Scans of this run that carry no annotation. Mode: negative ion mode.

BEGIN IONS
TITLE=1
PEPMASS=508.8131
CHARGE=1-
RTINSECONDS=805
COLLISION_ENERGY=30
412.8256 5
472.7940 1
490.8027 44
508.8133 100
END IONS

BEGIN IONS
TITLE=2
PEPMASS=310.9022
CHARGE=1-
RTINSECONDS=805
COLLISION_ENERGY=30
232.9245 2
274.8812 100
292.8918 56
END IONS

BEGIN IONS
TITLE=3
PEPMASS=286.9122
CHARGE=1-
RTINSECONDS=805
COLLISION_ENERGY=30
232.9246 100
END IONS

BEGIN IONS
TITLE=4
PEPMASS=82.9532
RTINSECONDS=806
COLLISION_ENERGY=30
66.9582 4
82.9532 100
END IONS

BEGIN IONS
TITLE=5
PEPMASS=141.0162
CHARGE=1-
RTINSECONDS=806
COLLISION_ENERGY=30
59.0128 100
60.3426 3
60.7366 3
91.3476 3
93.0528 3
96.3084 3
99.2385 3
113.2427 3
116.7988 4
121.9317 3
END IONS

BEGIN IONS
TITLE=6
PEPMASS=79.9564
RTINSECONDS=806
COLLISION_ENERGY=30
79.9102 3
79.9564 100
80.0014 2
80.0044 1
END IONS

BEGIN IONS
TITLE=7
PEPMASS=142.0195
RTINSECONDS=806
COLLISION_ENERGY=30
59.0128 100
60.0162 81
61.0170 8
83.9999 5
102.9901 6
136.8777 6
142.0191 7
END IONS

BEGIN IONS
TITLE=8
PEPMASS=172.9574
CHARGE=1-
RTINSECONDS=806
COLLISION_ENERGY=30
154.9467 100
172.9574 13
END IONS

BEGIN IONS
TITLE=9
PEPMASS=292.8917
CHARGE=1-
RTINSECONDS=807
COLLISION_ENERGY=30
232.9248 16
274.8813 100
292.8918 25
END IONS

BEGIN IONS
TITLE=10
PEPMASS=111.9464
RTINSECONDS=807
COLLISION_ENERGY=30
79.9565 100
END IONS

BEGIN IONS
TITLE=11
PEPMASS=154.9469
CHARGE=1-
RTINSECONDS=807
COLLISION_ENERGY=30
59.0128 100
136.9361 5
154.9467 48
END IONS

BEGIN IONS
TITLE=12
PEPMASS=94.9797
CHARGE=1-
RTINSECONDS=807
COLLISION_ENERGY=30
76.9691 100
94.9797 28
END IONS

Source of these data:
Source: Mus musculus
Instrument: Thermo Q Exactive HF-X Orbitrap
Extract: acetonitrile/methanol/water 4/4/2
Genotype: hepatic Pptc7 knockout
Method: HILIC negative mode
Material: Liver
Treatment: fasting 18 h
This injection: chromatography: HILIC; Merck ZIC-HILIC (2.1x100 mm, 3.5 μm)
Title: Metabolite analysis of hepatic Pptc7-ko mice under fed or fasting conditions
